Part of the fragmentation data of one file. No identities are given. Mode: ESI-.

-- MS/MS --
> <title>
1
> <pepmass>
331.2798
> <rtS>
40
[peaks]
(59.015,62) (71.012,8)
(79.957,7) (80.963,5)
(83.050,8) (99.048,5)
(123.080,5) (124.007,9)
(127.077,8) (154.102,5)
(155.105,6) (177.091,6)
(181.127,5) (191.103,5)
(195.136,6) (209.156,5)
(223.171,10) (257.222,5)
(259.238,8) (273.185,5)
(285.256,7) (287.277,20)
(311.233,6) (313.249,14)
(329.244,100)

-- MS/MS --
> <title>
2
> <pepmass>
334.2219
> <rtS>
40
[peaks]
(59.015,4) (79.955,16)
(80.969,6) (81.952,4)
(82.962,3) (106.981,14)
(119.976,4) (124.005,14)
(155.105,4) (163.148,3)
(226.219,4) (254.087,4)
(262.079,3) (268.227,4)
(287.265,3) (331.262,100)

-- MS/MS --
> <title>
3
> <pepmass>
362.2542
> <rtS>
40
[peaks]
(41.999,11) (57.995,3)
(59.017,5) (59.983,5)
(79.955,29) (80.966,100)
(82.958,3) (106.983,39)
(108.974,5) (119.977,8)
(124.010,41) (126.007,5)
(136.005,5) (149.991,11)
(196.911,79) (211.059,11)
(224.070,8) (244.063,14)
(254.054,5) (280.058,3)
(282.099,3) (284.128,3)
(285.244,3) (286.054,3)
(288.095,3) (296.267,3)
(298.088,3) (298.268,8)
(300.003,3) (302.103,26)
(303.051,3) (316.193,3)
(318.278,5) (329.249,5)
(334.053,5) (334.199,37)

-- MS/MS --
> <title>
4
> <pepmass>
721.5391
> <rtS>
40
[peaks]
(152.997,1) (255.233,100)
(391.224,2) (465.262,3)
(483.269,2) (719.259,1)

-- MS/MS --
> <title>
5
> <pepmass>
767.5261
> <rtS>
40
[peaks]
(255.233,50) (721.503,100)

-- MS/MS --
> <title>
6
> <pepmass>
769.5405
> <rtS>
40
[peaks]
(152.995,7) (255.231,69)
(256.233,9) (257.237,4)
(301.217,3) (302.225,3)
(303.227,26) (437.214,3)
(439.214,6) (465.256,3)
(511.247,3) (513.257,6)
(529.264,3) (767.114,3)
(767.289,3) (767.488,100)

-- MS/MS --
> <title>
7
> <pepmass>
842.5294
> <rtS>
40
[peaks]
(79.956,6) (119.976,100)
(769.494,10)

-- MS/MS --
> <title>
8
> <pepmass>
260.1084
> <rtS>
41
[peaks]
(41.999,1) (64.970,1)
(79.956,64) (80.967,21)
(81.954,3) (82.961,2)
(94.031,1) (96.958,1)
(106.980,27) (108.045,5)
(109.062,1) (120.050,1)
(121.991,1) (124.008,2)
(134.092,2) (136.039,1)
(137.049,3) (150.056,11)
(151.065,1) (152.108,100)
(168.098,1) (188.016,1)
(189.007,19) (202.018,1)
(203.029,2) (217.046,3)
(218.080,2) (245.028,3)

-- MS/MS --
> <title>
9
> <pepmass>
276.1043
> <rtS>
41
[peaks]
(41.998,2) (61.988,1)
(79.957,99) (80.964,100)
(93.975,3) (94.983,1)
(106.981,7) (119.973,1)
(121.993,7) (122.979,1)
(124.007,44) (133.987,4)
(150.025,1) (152.105,5)
(168.101,7) (188.043,1)
(202.054,1) (212.028,2)
(218.010,1) (219.046,1)
(232.101,61) (258.079,1)
(260.090,1)

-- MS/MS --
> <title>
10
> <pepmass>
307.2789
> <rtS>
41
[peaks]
(59.015,23) (259.245,11)
(303.232,100)

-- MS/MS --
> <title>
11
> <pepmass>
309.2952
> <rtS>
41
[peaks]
(307.261,100)

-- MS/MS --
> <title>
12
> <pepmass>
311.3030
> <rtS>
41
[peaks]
(96.957,1) (183.009,5)
(309.277,100)

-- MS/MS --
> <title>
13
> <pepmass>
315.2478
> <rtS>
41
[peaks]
(59.016,14) (71.016,1)
(79.955,2) (80.963,2)
(109.065,1) (183.018,1)
(223.028,1) (235.059,1)
(243.212,1) (255.233,100)
(271.237,4) (282.250,3)
(297.213,2) (311.168,7)
(311.295,6)

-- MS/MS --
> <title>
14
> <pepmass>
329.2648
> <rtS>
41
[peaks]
(41.003,3) (59.014,100)
(67.053,3) (71.012,12)
(80.966,5) (83.051,15)
(87.044,3) (97.062,4)
(107.087,8) (113.061,8)
(121.102,10) (127.074,5)
(135.115,9) (149.136,6)
(155.104,5) (161.133,5)
(167.108,6) (169.123,4)
(177.088,4) (181.124,15)
(191.109,6) (195.140,14)
(205.123,5) (209.156,8)
(221.154,9) (231.203,11)
(245.155,4) (249.068,4)
(251.201,11) (255.231,8)
(256.233,4) (257.220,8)
(285.256,35) (299.019,4)
(311.230,13) (327.228,7)

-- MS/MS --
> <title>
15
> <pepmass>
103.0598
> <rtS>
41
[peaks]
(41.006,25) (42.001,50)
(44.014,21) (45.995,100)

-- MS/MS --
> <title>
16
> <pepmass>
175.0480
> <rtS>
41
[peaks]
(101.038,7) (103.056,100)

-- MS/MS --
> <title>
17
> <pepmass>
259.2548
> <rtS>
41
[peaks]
(41.006,2) (45.974,2)
(46.995,2) (57.035,5)
(59.016,10) (63.957,2)
(79.956,21) (80.966,12)
(83.013,2) (91.049,2)
(95.031,2) (96.958,5)
(103.057,5) (106.980,5)
(108.045,7) (109.046,5)
(116.004,2) (117.042,2)
(119.017,5) (122.040,2)
(123.021,2) (123.993,2)
(124.990,2) (135.049,5)
(136.038,2) (143.073,2)
(147.047,2) (148.079,5)
(150.054,10) (151.060,27)
(157.067,5) (165.069,2)
(190.013,5) (238.224,5)
(256.022,5) (256.236,100)

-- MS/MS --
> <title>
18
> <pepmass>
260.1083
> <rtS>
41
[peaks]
(41.999,2) (45.992,2)
(59.014,2) (61.990,2)
(79.958,100) (80.964,44)
(81.951,2) (82.963,2)
(93.971,2) (103.053,2)
(106.066,2) (106.981,52)
(108.046,2) (108.977,2)
(119.034,2) (119.981,2)
(121.988,2) (123.001,2)
(124.007,30) (125.100,2)
(134.058,8) (136.044,2)
(137.048,27) (150.023,6)
(151.061,2) (152.106,70)
(154.974,2) (175.039,2)
(178.123,2) (188.041,2)
(189.009,49) (190.015,2)
(214.048,2) (216.030,5)
(217.040,67) (245.034,13)

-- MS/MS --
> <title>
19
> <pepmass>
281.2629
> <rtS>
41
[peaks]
(281.248,100)

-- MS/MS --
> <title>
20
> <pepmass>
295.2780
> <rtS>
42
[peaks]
(281.248,100)

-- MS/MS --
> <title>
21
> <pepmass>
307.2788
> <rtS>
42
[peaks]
(59.015,24) (79.957,11)
(80.963,17) (106.981,6)
(169.094,5) (259.245,4)
(285.226,5) (289.251,5)
(303.230,100)

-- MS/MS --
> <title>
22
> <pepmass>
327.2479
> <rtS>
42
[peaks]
(41.998,2) (44.999,22)
(59.013,26) (79.958,6)
(80.967,6) (89.024,4)
(93.070,2) (96.960,4)
(103.054,4) (107.089,2)
(121.101,4) (124.005,2)
(134.063,7) (135.115,2)
(147.117,4) (148.033,4)
(160.041,2) (161.131,4)
(163.085,2) (165.090,2)
(167.110,2) (169.099,2)
(173.132,2) (183.136,2)
(185.006,4) (217.042,2)
(239.075,2) (255.011,2)
(255.231,6) (267.232,4)
(281.245,100) (283.247,4)
(284.279,4) (295.112,5)
(307.084,5) (307.264,97)

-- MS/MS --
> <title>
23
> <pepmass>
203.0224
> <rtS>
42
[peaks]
(59.015,1) (68.012,11)
(69.034,19) (79.956,42)
(80.966,16) (94.029,2)
(95.024,1) (96.046,100)
(96.957,2) (106.983,1)
(148.008,2) (176.001,34)

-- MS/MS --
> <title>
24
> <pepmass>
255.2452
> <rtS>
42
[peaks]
(63.960,66) (78.985,100)
(87.009,12) (103.056,39)
(115.000,32) (147.026,12)
(175.024,27) (176.001,20)
(237.218,27)

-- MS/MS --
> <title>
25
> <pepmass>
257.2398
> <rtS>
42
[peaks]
(41.005,1) (43.020,3)
(57.039,3) (59.012,23)
(65.959,3) (73.029,1)
(78.986,4) (79.957,7)
(80.966,6) (85.028,4)
(91.057,3) (96.963,15)
(98.038,3) (103.053,4)
(106.981,3) (109.065,9)
(115.001,3) (122.022,4)
(125.093,23) (127.042,1)
(130.084,3) (135.080,9)
(138.971,3) (149.075,6)
(155.989,3) (175.020,3)
(180.070,3) (182.993,3)
(186.032,3) (193.092,3)
(209.189,3) (211.206,7)
(213.001,3) (237.214,3)
(239.227,3) (255.233,100)

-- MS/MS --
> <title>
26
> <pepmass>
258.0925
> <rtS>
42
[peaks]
(42.000,1) (59.015,1)
(60.016,1) (65.956,4)
(79.958,63) (80.966,55)
(81.956,3) (82.963,3)
(85.011,3) (94.029,3)
(96.958,3) (106.978,20)
(108.046,7) (109.067,3)
(110.060,3) (120.045,3)
(124.007,4) (126.101,4)
(133.988,3) (135.072,7)
(138.068,1) (148.083,1)
(150.094,100) (164.099,1)
(171.080,1) (178.013,1)
(180.072,1) (188.039,1)
(189.005,22) (194.056,1)
(204.034,3) (212.208,3)
(214.052,3) (215.007,3)
(226.056,3) (243.056,4)

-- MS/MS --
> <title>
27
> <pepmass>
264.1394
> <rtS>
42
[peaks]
(42.002,2) (61.991,1)
(64.969,3) (79.958,100)
(80.963,24) (81.952,1)
(82.962,1) (94.982,3)
(96.963,1) (99.006,1)
(100.011,1) (103.060,5)
(106.047,1) (106.978,32)
(119.973,37) (124.007,31)
(126.008,1) (129.035,1)
(133.990,1) (135.979,1)
(140.991,1) (141.131,1)
(144.080,1) (150.089,6)
(156.022,1) (156.135,6)
(168.048,1) (170.164,1)
(172.043,1) (182.154,2)
(189.013,2) (198.151,21)
(200.168,6) (217.042,2)
(220.025,2) (258.072,2)

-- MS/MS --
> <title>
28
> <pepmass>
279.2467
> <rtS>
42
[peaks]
(59.014,100) (261.220,95)

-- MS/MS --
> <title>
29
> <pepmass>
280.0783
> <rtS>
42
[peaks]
(59.015,4) (60.017,1)
(71.012,1) (79.956,73)
(80.963,71) (83.051,1)
(103.056,2) (106.980,57)
(124.007,2) (144.081,1)
(157.051,13) (164.043,1)
(172.074,100) (198.090,4)
(216.101,2) (252.071,3)
(261.224,2) (262.225,2)
(265.036,68)

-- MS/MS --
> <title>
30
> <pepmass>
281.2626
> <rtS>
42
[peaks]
(281.247,100)

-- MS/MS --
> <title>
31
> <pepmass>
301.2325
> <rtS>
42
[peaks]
(41.005,2) (59.014,71)
(67.056,2) (71.013,5)
(81.036,1) (83.049,4)
(93.070,1) (95.084,1)
(107.086,2) (119.086,1)
(121.101,5) (127.075,1)
(133.102,1) (135.116,6)
(141.089,1) (147.115,1)
(149.130,5) (161.131,3)
(163.076,2) (167.106,2)
(175.150,2) (177.091,3)
(203.182,3) (223.171,2)
(229.192,4) (255.231,2)
(257.229,7) (281.247,100)
(283.205,2) (299.203,1)

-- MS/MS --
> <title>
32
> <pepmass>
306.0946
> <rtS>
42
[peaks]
(41.998,16) (59.014,14)
(71.014,4) (79.956,100)
(80.964,99) (83.050,6)
(94.979,4) (106.980,98)
(121.102,3) (124.005,6)
(135.120,3) (149.131,3)
(155.084,6) (162.056,3)
(175.152,3) (177.088,3)
(198.088,35) (203.180,3)
(205.127,3) (212.109,6)
(223.169,4) (224.108,6)
(226.065,4) (229.190,6)
(232.058,10) (240.103,4)
(242.115,12) (257.231,4)
(301.217,13) (304.232,3)

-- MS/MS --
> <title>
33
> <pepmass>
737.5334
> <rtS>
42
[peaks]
(255.229,70) (271.226,100)
(306.078,29)

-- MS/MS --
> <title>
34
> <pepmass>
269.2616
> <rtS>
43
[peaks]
(251.235,100) (267.234,55)

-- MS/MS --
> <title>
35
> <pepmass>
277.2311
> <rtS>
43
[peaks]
(58.006,12) (59.014,100)
(71.013,38) (83.050,23)
(97.065,11) (113.061,13)
(127.074,31) (182.129,14)
(205.200,14) (207.139,12)
(233.227,15) (259.204,35)
(275.202,29)

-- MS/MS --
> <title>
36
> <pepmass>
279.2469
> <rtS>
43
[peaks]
(80.963,6) (261.222,7)
(277.215,100)

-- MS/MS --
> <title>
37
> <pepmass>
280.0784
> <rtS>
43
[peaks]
(40.020,2) (42.000,2)
(59.017,2) (79.957,92)
(80.964,75) (91.058,3)
(96.964,3) (103.053,3)
(106.980,87) (124.005,4)
(157.054,12) (163.042,2)
(164.037,2) (170.056,3)
(172.078,100) (190.052,3)
(198.094,2) (216.111,2)
(244.215,3) (252.073,3)
(262.218,3) (265.040,65)

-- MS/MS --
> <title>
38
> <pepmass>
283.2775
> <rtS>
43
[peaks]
(61.986,17) (73.029,9)
(77.040,9) (79.958,13)
(80.958,13) (82.960,13)
(91.054,13) (96.957,17)
(101.024,9) (124.008,9)
(148.040,9) (160.046,13)
(161.047,13) (162.053,13)
(172.076,17) (173.084,9)
(174.092,9) (183.066,9)
(188.029,13) (209.073,13)
(210.076,17) (212.111,9)
(217.071,13) (219.179,9)
(223.091,9) (224.096,13)
(227.057,13) (239.118,83)
(253.062,100) (254.067,13)
(256.092,71) (265.049,13)
(265.251,17) (268.083,17)
(280.063,40) (280.233,74)

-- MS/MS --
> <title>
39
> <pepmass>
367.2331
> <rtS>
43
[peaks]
(79.956,20) (80.964,20)
(94.979,100) (283.261,8)
(349.198,24)

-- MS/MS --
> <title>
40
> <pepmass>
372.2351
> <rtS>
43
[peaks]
(41.999,23) (58.030,8)
(79.957,3) (80.964,4)
(91.055,12) (106.978,1)
(138.018,1) (139.029,2)
(140.033,2) (196.168,7)
(208.168,4) (247.014,6)
(264.124,8) (300.232,100)
(328.225,6) (367.211,8)

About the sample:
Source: Haliotis discus hannai
Mass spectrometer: ABI Sciex 5600 TripleTOF
Sample: acclimation: 30 °C for 62 days; treatment: 31 °C acute heat for 3 hours; material: hepatopancreas; method: negative ion mode, HILIC; chromatography: HILIC; Acquity UPLC BEH Amide (100 x 2.1mm, 1.7µm); heat exposure: group H exposure to 31°C for 3hours
Study: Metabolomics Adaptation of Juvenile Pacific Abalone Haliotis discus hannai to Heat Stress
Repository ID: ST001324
